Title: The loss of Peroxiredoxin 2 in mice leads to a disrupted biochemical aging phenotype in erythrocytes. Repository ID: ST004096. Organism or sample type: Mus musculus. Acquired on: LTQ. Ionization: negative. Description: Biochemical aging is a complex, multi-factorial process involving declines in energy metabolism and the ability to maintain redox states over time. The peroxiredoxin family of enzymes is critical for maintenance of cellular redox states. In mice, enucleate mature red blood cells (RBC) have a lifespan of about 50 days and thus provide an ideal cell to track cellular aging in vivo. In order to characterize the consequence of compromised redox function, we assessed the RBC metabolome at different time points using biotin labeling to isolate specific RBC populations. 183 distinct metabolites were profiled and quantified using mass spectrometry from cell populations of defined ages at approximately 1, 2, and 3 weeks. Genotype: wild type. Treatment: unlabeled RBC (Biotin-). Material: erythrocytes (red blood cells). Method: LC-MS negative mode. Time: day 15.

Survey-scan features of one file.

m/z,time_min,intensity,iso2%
419.9,5.66,6.0e3,-
593.9,5.66,5.7e3,-
710.3,5.66,5.1e3,-
556.4,5.66,3.9e3,-
847.6,5.66,1.4e4,-
739.5,5.66,1.2e4,-
373.6,5.66,1.1e4,-
746.4,5.66,1.0e4,-
882.0,5.66,8.5e3,-
691.6,5.66,8.2e3,-
100.2,5.66,7.2e3,-
618.0,5.66,7.1e3,-
637.2,5.66,7.1e3,-
431.5,5.66,6.3e3,-
904.9,5.66,6.1e3,-
156.2,5.66,5.5e3,-
520.5,5.66,5.0e3,-
292.3,5.66,4.4e3,-
852.6,5.66,4.0e3,-
865.1,5.66,2.3e3,-
359.3,5.67,1.4e4,-
351.4,5.67,1.4e4,-
526.3,5.67,1.4e4,-
844.3,5.67,1.3e4,-
350.5,5.67,1.1e4,-
288.4,5.67,6.7e3,-
490.8,5.67,4.1e3,-
580.3,5.67,3.8e3,-
460.6,5.68,9.3e3,-
464.4,5.68,7.5e3,-
360.4,5.68,7.0e3,-
871.3,5.68,6.2e3,-
411.5,5.68,4.8e3,-
740.5,5.68,1.3e4,-
222.3,5.68,1.3e4,-
441.3,5.68,1.2e4,-
705.3,5.68,7.6e3,-
385.3,5.68,6.6e3,-
888.4,5.68,6.3e3,-
494.7,5.68,5.7e3,-
779.7,5.68,4.6e3,-
893.6,5.68,3.9e3,-
693.7,5.69,1.2e4,-
296.4,5.69,1.1e4,-
461.6,5.69,9.6e3,-
889.3,5.69,6.9e3,-
391.5,5.69,6.5e3,-
438.6,5.69,6.1e3,-
272.4,5.69,5.6e3,-
154.2,5.69,4.8e3,-
507.9,5.69,4.5e3,-
582.3,5.69,2.6e3,-
495.4,5.70,1.3e4,-
468.7,5.70,9.1e3,-
720.7,5.70,8.6e3,-
513.1,5.70,7.7e3,-
805.6,5.70,7.1e3,-
370.4,5.70,6.3e3,-
160.2,5.70,6.3e3,-
386.3,5.70,5.6e3,-
623.7,5.70,4.5e3,-
819.5,5.70,1.2e4,-
645.7,5.70,9.7e3,-
848.1,5.70,8.5e3,-
428.4,5.70,7.7e3,-
427.2,5.70,6.3e3,-
480.4,5.70,6.1e3,-
637.7,5.70,6.1e3,-
374.7,5.70,5.9e3,-
273.2,5.70,4.8e3,-
519.7,5.70,4.8e3,-
388.5,5.70,4.6e3,-
702.7,5.70,4.3e3,-
463.3,5.70,3.7e3,-
369.3,5.71,1.1e4,-
392.7,5.71,9.2e3,-
393.4,5.71,8.3e3,-
796.2,5.71,6.2e3,-
224.3,5.71,4.4e3,-
392.4,5.72,1.2e4,-
505.3,5.72,8.7e3,-
287.4,5.72,7.6e3,-
889.6,5.72,7.5e3,-
848.5,5.72,7.3e3,-
471.4,5.72,6.7e3,-
502.5,5.72,6.3e3,-
250.4,5.72,5.8e3,-
838.5,5.72,1.5e4,-
400.5,5.72,1.3e4,-
604.7,5.72,1.2e4,-
483.4,5.72,8.8e3,-
481.4,5.72,8.7e3,-
324.5,5.72,8.2e3,-
338.8,5.72,8.0e3,-
748.5,5.72,6.8e3,-
677.0,5.72,6.8e3,-
639.6,5.72,6.5e3,-
780.6,5.72,5.9e3,-
349.5,5.72,5.6e3,-
882.3,5.72,5.5e3,-
216.2,5.72,4.7e3,-
441.9,5.72,4.7e3,-
523.7,5.72,4.4e3,-
306.4,5.72,3.3e3,-
861.3,5.73,9.0e3,-
460.4,5.73,7.2e3,-
234.2,5.73,5.9e3,-
666.7,5.73,5.5e3,-
307.3,5.73,5.3e3,-
416.4,5.73,5.2e3,-
429.2,5.73,5.0e3,-
142.2,5.73,4.9e3,-
555.6,5.73,4.7e3,-
376.2,5.73,4.5e3,-
450.4,5.73,3.7e3,-
821.2,5.74,1.4e4,-
343.3,5.74,1.3e4,-
340.5,5.74,1.1e4,-
477.7,5.74,9.8e3,-
474.7,5.74,9.3e3,-
691.2,5.74,7.7e3,-
692.4,5.74,7.1e3,-
827.5,5.74,7.0e3,-
217.3,5.74,6.8e3,-
413.3,5.74,6.5e3,-
203.1,5.74,5.8e3,-
710.4,5.74,5.6e3,-
391.2,5.74,5.4e3,-
415.6,5.74,5.2e3,-
689.1,5.74,5.0e3,-
268.2,5.74,4.7e3,-
247.3,5.74,4.5e3,-
891.4,5.74,3.8e3,-
587.6,5.74,2.9e3,-
252.5,5.74,1.5e4,-
617.9,5.74,1.5e4,-
860.0,5.74,1.3e4,-
694.3,5.74,1.1e4,-
188.2,5.74,9.7e3,-
276.2,5.74,7.5e3,-
816.2,5.74,6.7e3,-
204.3,5.74,5.0e3,-
449.5,5.74,4.4e3,-
742.6,5.74,3.8e3,-
567.8,5.74,3.5e3,-
197.3,5.75,1.2e4,-
400.1,5.75,1.1e4,-
817.6,5.75,1.1e4,-
839.5,5.75,1.0e4,-
335.5,5.75,1.0e4,-
300.4,5.75,9.6e3,-
258.5,5.75,9.2e3,-
314.4,5.75,8.8e3,-
396.4,5.75,8.2e3,-
291.2,5.75,7.7e3,-
702.3,5.75,6.9e3,-
689.5,5.75,6.8e3,-
442.8,5.75,6.7e3,-
854.0,5.75,5.5e3,-
522.6,5.75,5.5e3,-
275.2,5.75,5.4e3,-
377.4,5.75,5.1e3,-
308.5,5.75,4.2e3,-
695.7,5.75,4.0e3,-
723.3,5.76,1.2e4,-
399.3,5.76,1.2e4,-
381.4,5.76,1.1e4,-
505.8,5.76,9.3e3,-
507.3,5.76,7.5e3,-
863.5,5.76,7.5e3,-
925.9,5.76,6.7e3,-
412.5,5.76,5.3e3,-
390.3,5.76,4.7e3,-
668.6,5.76,4.2e3,-
732.7,5.76,4.1e3,-
534.5,5.76,3.8e3,-
865.4,5.76,2.6e3,-
294.3,5.76,1.3e4,-
401.2,5.76,1.1e4,-
423.3,5.76,1.1e4,-
436.4,5.76,1.0e4,-
861.6,5.76,9.2e3,-
442.3,5.76,6.1e3,-
520.8,5.76,5.9e3,-
240.2,5.76,5.5e3,-
523.1,5.76,5.4e3,-
902.9,5.76,4.8e3,-
707.5,5.76,4.6e3,-
908.2,5.76,3.6e3,-
642.9,5.76,3.3e3,-
580.0,5.77,1.4e4,-
663.9,5.77,1.2e4,-
877.6,5.77,8.6e3,-
882.0,5.77,7.2e3,-
676.7,5.77,6.7e3,-
465.8,5.77,6.2e3,-
272.2,5.77,5.7e3,-
378.4,5.77,5.1e3,-
846.3,5.77,4.6e3,-
687.2,5.77,4.4e3,-
597.0,5.77,3.8e3,-
651.7,5.77,3.5e3,-
715.5,5.77,3.1e3,-
325.3,5.78,1.4e4,-
862.5,5.78,1.3e4,-
818.4,5.78,1.1e4,-
691.7,5.78,9.9e3,-
358.4,5.78,6.0e3,-
387.2,5.78,5.8e3,-
733.5,5.78,5.7e3,-
840.5,5.78,5.4e3,-
509.1,5.78,4.6e3,-
443.3,5.78,1.4e4,-
819.4,5.78,1.2e4,-
826.4,5.78,9.6e3,-
680.5,5.78,9.5e3,-
418.4,5.78,8.0e3,-
556.4,5.78,4.7e3,-
565.6,5.78,3.1e3,-
106.0,5.79,1.4e4,-
861.0,5.79,9.0e3,-
394.1,5.79,6.7e3,-
484.1,5.79,6.6e3,-
696.6,5.79,5.6e3,-
289.3,5.79,5.5e3,-
796.4,5.79,5.1e3,-
678.8,5.79,4.8e3,-
883.2,5.79,4.7e3,-
816.6,5.79,4.7e3,-
376.6,5.79,3.9e3,-
920.7,5.79,3.7e3,-
514.8,5.79,3.3e3,-
432.5,5.79,3.2e3,-
628.3,5.80,1.0e4,-
562.6,5.80,9.4e3,-
383.4,5.80,9.1e3,-
444.3,5.80,8.4e3,-
666.3,5.80,6.9e3,-
394.6,5.80,6.3e3,-
701.5,5.80,5.0e3,-
421.2,5.80,4.7e3,-
587.5,5.80,3.0e3,-
858.9,5.80,1.1e4,-
870.8,5.80,9.9e3,-
393.6,5.80,9.8e3,-
822.1,5.80,4.1e3,-
393.1,5.81,1.3e4,-
776.1,5.81,7.8e3,-
382.5,5.81,6.0e3,-
415.0,5.81,5.5e3,-
847.2,5.81,4.4e3,-
263.2,5.81,3.6e3,-
939.7,5.81,3.5e3,-
773.7,5.82,1.0e4,-
721.2,5.82,7.4e3,-
722.1,5.82,7.3e3,-
397.5,5.82,6.6e3,-
456.4,5.82,6.1e3,-
767.7,5.82,6.0e3,-
697.0,5.82,5.7e3,-
688.1,5.82,5.4e3,-
274.3,5.82,4.5e3,-
233.2,5.82,1.0e4,-
451.5,5.82,7.7e3,-
302.6,5.82,7.7e3,-
412.9,5.82,7.4e3,-
386.8,5.82,6.0e3,-
677.2,5.82,5.8e3,-
652.9,5.82,5.0e3,-
802.6,5.82,4.8e3,-
705.6,5.82,3.4e3,-
435.5,5.82,3.0e3,-
196.1,5.83,7.7e3,-
721.6,5.83,7.5e3,-
818.9,5.83,7.3e3,-
411.4,5.83,6.7e3,-
837.8,5.83,6.4e3,-
338.5,5.83,5.8e3,-
111.1,5.83,5.7e3,-
849.2,5.83,4.9e3,-
913.4,5.83,4.3e3,-
925.8,5.83,4.0e3,-
686.7,5.83,3.9e3,-
616.7,5.83,3.8e3,-
954.1,5.83,3.7e3,-
212.2,5.84,1.1e4,-
888.6,5.84,7.2e3,-
273.1,5.84,6.2e3,-
433.4,5.84,5.9e3,-
665.3,5.84,5.5e3,-
386.4,5.84,4.5e3,-
724.1,5.84,4.5e3,-
407.1,5.84,9.7e3,-
692.1,5.84,9.6e3,-
695.4,5.84,8.8e3,-
421.6,5.84,5.5e3,-
457.3,5.84,5.5e3,-
440.6,5.84,4.8e3,-
706.9,5.84,4.3e3,-
389.1,5.84,4.0e3,-
736.3,5.84,3.6e3,-
535.9,5.84,2.9e3,-
178.2,5.85,9.3e3,-
693.0,5.85,8.6e3,-
397.9,5.85,8.3e3,-
619.6,5.85,8.2e3,-
177.1,5.85,7.8e3,-
637.6,5.85,7.7e3,-
418.3,5.85,7.0e3,-
806.4,5.85,6.9e3,-
407.8,5.85,6.6e3,-
554.2,5.85,6.2e3,-
443.0,5.85,6.0e3,-
491.3,5.85,5.9e3,-
704.3,5.85,4.7e3,-
428.2,5.85,4.5e3,-
520.4,5.85,4.3e3,-
140.2,5.85,4.3e3,-
492.7,5.85,2.7e3,-
464.1,5.85,9.4e3,-
749.5,5.85,6.4e3,-
304.4,5.85,5.2e3,-
202.2,5.85,5.0e3,-
543.7,5.85,4.1e3,-
434.9,5.85,3.0e3,-
915.4,5.85,2.5e3,-
436.4,5.86,1.3e4,-
564.2,5.86,1.0e4,-
429.2,5.86,6.3e3,-
416.1,5.86,5.1e3,-
732.5,5.86,4.9e3,-
706.1,5.86,3.1e3,-
621.7,5.87,1.3e4,-
691.1,5.87,1.0e4,-
690.4,5.87,8.3e3,-
863.4,5.87,7.9e3,-
679.6,5.87,7.9e3,-
248.3,5.87,7.1e3,-
437.5,5.87,6.3e3,-
816.4,5.87,4.8e3,-
551.1,5.87,4.0e3,-
606.5,5.87,3.7e3,-
306.3,5.87,3.3e3,-
450.6,5.87,3.3e3,-
162.2,5.88,1.5e4,-
342.8,5.88,1.0e4,-
420.8,5.88,8.3e3,-
845.4,5.88,7.1e3,-
681.6,5.88,6.5e3,-
217.2,5.88,6.4e3,-
287.4,5.88,5.8e3,-
640.8,5.88,5.5e3,-
216.3,5.88,5.5e3,-
268.3,5.88,5.3e3,-
383.9,5.88,4.6e3,-
696.0,5.88,2.7e3,-
774.8,5.88,1.3e4,-
271.3,5.88,1.3e4,-
354.7,5.88,1.1e4,-
419.4,5.88,9.6e3,-
370.6,5.88,8.8e3,-
680.9,5.88,7.3e3,-
442.3,5.88,6.1e3,-
335.2,5.88,4.1e3,-
327.3,5.89,1.1e4,-
860.8,5.89,1.0e4,-
841.6,5.89,1.0e4,-
210.1,5.89,8.5e3,-
193.2,5.89,8.2e3,-
118.2,5.89,7.5e3,-
680.5,5.89,6.3e3,-
665.7,5.89,5.7e3,-
913.6,5.89,5.6e3,-
666.6,5.89,5.6e3,-
826.1,5.89,5.4e3,-
424.6,5.89,4.2e3,-
427.8,5.89,4.0e3,-
617.7,5.89,3.8e3,-
501.4,5.89,2.6e3,-
481.4,5.90,1.3e4,-
862.2,5.90,1.2e4,-
846.4,5.90,1.2e4,-
400.4,5.90,1.1e4,-
506.2,5.90,1.1e4,-
574.7,5.90,1.0e4,-
787.5,5.90,7.9e3,-
438.5,5.90,7.1e3,-
142.2,5.90,7.0e3,-
482.3,5.90,6.9e3,-
461.5,5.90,6.5e3,-
394.5,5.90,6.4e3,-
707.9,5.90,6.3e3,-
769.5,5.90,5.2e3,-
849.5,5.90,4.2e3,-
373.6,5.90,9.4e3,-
691.7,5.90,9.0e3,-
138.2,5.90,8.3e3,-
479.7,5.90,7.1e3,-
733.5,5.90,6.0e3,-
384.8,5.90,5.8e3,-
